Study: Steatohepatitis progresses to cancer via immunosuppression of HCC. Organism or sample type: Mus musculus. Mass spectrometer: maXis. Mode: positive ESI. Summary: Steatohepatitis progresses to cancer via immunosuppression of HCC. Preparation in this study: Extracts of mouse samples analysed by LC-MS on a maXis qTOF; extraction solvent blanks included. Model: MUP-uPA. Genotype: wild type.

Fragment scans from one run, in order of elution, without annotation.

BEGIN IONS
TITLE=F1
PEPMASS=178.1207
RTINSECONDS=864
178.1231 100
119.0481 14
107.0580 11
135.0899 7
137.1060 7
END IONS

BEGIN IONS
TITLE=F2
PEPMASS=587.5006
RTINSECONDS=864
587.4980 100
585.4713 11
447.3788 7
403.3633 6
519.4391 6
571.5093 6
263.1583 6
486.3749 3
487.4081 3
235.2505 3
END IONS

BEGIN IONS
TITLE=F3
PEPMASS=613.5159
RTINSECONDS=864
613.5146 100
611.5019 11
263.1582 3
223.1265 2
513.4269 2
610.5233 1
611.3977 1
473.3847 1
611.5793 1
95.0875 1
END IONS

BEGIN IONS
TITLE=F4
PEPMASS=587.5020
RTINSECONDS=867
587.4991 100
585.4901 7
571.5057 6
447.3848 3
299.3036 3
539.5386 3
226.9509 2
505.4175 2
203.1830 2
571.5763 2
END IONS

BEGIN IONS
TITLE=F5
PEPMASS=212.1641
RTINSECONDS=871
130.0871 100
170.1919 37
206.2074 18
91.9796 16
145.0425 16
END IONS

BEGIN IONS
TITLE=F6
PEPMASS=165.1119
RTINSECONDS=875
165.1126 100
124.0861 41
147.0911 26
125.0837 18
148.0872 17
149.0911 14
123.0796 13
83.0593 13
126.0891 12
149.0711 10
END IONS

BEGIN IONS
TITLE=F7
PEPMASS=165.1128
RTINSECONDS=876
165.1155 100
124.0882 44
148.0879 29
147.0925 22
138.9807 10
84.0457 10
163.1206 5
124.1189 4
END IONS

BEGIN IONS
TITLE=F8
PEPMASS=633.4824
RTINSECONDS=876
633.4852 100
226.9499 24
430.9149 14
158.9646 11
324.2069 11
362.9267 11
267.1327 9
491.4443 8
565.4563 7
326.2193 7
END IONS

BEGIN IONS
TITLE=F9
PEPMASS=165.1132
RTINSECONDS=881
165.1111 100
148.0826 37
107.0631 20
124.0858 15
125.0814 15
119.9761 11
133.9733 10
121.9737 9
120.9665 7
123.0647 6
END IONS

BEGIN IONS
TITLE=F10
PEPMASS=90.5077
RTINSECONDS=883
88.0051 100
87.0037 24
79.0001 9
78.0013 4
89.0056 3
78.9836 2
83.9905 2
END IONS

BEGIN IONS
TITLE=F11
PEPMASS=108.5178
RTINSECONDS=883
98.0147 100
96.0107 88
87.0061 59
99.9498 17
98.1101 16
77.9965 15
86.9876 14
106.0120 12
95.0150 12
100.0161 12
END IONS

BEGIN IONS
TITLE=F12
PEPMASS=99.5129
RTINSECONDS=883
97.0103 100
88.0054 55
98.0094 12
87.0058 10
89.0030 9
96.0108 7
79.0004 6
74.9386 3
92.9504 2
93.0036 2
END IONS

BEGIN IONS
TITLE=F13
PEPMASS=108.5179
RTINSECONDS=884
98.0150 100
87.0052 97
96.0096 75
86.0079 51
77.9990 38
95.0118 25
97.0112 8
90.9497 7
105.0155 6
101.0117 6
END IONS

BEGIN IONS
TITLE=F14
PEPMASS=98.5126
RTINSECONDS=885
87.0050 100
96.0101 69
97.0101 37
88.0060 22
77.9998 17
95.0110 11
86.0039 4
96.9309 4
75.0620 3
83.9977 3
END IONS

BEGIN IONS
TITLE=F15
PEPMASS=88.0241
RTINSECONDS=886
86.0065 100
78.0011 47
81.0009 17
79.0036 16
77.9884 14
78.0316 8
END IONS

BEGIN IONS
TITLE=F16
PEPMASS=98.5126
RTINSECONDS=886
87.0052 100
96.0098 58
88.0043 7
86.0086 7
97.0101 7
78.0007 6
95.0130 4
79.0032 3
90.9486 3
END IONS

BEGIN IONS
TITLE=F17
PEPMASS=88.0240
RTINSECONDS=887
86.0073 100
77.9986 32
77.0011 10
77.0131 9
79.0007 9
END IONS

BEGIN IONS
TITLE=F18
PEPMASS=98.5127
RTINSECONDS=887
87.0056 100
96.0102 68
97.0106 11
78.0006 8
88.0062 4
95.0113 4
82.9956 2
END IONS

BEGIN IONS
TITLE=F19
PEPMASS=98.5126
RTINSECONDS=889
87.0047 100
96.0104 48
78.0000 8
86.0070 8
97.0099 8
88.0062 6
95.0132 5
82.9973 5
90.9460 4
95.0298 3
END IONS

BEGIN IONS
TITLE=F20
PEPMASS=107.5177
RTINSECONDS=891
86.0074 100
95.0130 74
98.0141 54
93.0227 53
82.0011 44
84.0163 41
87.0059 30
88.9520 24
75.0104 24
77.0012 24
END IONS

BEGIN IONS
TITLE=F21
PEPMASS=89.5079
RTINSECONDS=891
87.0051 100
86.0074 8
78.0002 7
88.0058 3
END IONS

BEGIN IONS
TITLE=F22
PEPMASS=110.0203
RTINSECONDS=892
87.0049 100
96.0098 57
99.0137 39
77.9997 16
86.0072 11
95.0129 9
110.0202 5
99.9484 5
98.0150 5
105.0143 3
END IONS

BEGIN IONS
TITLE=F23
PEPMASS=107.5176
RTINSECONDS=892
86.0082 100
95.0137 51
97.9457 41
99.0127 24
86.0256 22
93.0205 22
98.9749 17
82.0021 16
88.9566 15
100.9932 15
END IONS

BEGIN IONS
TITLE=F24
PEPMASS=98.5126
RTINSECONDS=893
87.0049 100
96.0096 68
77.9993 14
86.0073 9
90.9482 6
97.0117 6
95.0113 4
88.0059 3
82.9985 2
90.0095 2
END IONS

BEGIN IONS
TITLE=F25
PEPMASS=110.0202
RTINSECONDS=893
87.0050 100
96.0101 52
99.0140 33
77.9997 15
86.0078 7
98.0152 7
99.9485 5
105.0129 4
95.0120 4
90.9481 4
END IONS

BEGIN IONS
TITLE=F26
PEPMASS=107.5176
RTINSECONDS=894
86.0082 100
95.0119 100
93.0189 73
97.9535 69
84.0147 36
98.0140 25
105.0261 22
100.0144 15
88.9515 11
93.0940 7
END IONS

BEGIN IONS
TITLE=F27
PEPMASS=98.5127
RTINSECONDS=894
87.0049 100
96.0101 90
78.0005 12
86.0084 7
95.0128 4
90.9496 4
77.0021 3
88.0052 3
82.9970 3
END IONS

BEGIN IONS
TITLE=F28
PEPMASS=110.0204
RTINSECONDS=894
87.0052 100
96.0101 51
99.0139 40
78.0004 13
86.0074 11
99.9477 7
98.0150 4
110.0212 4
105.0145 4
88.0055 3
END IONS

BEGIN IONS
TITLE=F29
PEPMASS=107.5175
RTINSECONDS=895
95.0125 100
86.0045 82
87.0032 57
93.0217 53
97.9540 24
99.9496 18
82.9797 16
END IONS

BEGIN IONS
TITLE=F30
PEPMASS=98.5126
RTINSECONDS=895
87.0049 100
96.0098 72
77.9999 9
86.0065 7
90.9499 4
88.0050 4
95.0111 3
97.0124 3
END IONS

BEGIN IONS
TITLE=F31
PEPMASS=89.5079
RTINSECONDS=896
87.0052 100
86.0074 9
78.0000 7
END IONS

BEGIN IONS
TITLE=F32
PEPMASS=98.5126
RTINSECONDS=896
87.0053 100
96.0101 70
78.0000 18
86.0079 8
95.0135 6
90.9480 6
97.0091 3
88.9547 2
END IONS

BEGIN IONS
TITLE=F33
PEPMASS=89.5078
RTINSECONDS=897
87.0050 100
78.0000 10
86.0068 9
END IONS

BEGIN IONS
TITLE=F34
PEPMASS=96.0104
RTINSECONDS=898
87.0054 100
96.0107 25
86.0081 17
78.0000 11
90.9494 9
89.0012 5
94.0649 5
85.0067 4
77.0030 4
89.9651 4
END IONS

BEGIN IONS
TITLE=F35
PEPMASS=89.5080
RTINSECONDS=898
87.0053 100
78.0011 12
86.0082 5
88.0061 2
END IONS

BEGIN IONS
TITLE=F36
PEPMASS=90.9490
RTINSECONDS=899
87.0053 100
90.9492 15
78.0010 11
END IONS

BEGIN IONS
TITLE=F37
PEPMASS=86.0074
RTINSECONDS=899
77.9999 100
86.0090 54
81.9290 21
84.0476 12
END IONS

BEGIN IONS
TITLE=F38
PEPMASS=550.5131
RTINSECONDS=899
526.9931 100
538.4999 75
527.4927 28
539.4994 22
115.9591 21
539.0027 19
133.9687 16
527.9847 10
537.5019 8
525.9955 7
END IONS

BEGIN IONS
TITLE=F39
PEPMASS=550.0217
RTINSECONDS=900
538.5005 100
526.9922 79
527.4914 19
539.0026 15
133.9700 12
539.5023 10
526.4935 8
115.9627 7
537.9916 5
525.9919 5
END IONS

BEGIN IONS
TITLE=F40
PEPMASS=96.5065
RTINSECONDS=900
87.0055 100
90.9490 25
86.0082 20
78.0001 9
77.0036 7
88.9528 3
81.9379 3
82.9995 2
91.0243 2
END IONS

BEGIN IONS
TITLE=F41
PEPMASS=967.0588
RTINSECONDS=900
922.0090 100
789.9830 56
923.0103 42
677.9788 17
324.9366 15
321.9279 13
509.7108 13
678.9668 13
285.0133 13
590.9142 12
END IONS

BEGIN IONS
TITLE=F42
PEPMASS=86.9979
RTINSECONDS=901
77.9999 100
84.9598 48
77.0041 33
79.0009 22
81.9387 15
85.0418 15
END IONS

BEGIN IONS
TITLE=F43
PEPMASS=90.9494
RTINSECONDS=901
87.0053 100
78.0007 10
90.9494 7
END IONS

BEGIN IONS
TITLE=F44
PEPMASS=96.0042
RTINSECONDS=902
87.0053 100
86.0076 13
77.9991 9
77.0024 9
90.9494 8
93.9555 3
82.9973 3
79.0016 2
94.0660 2
END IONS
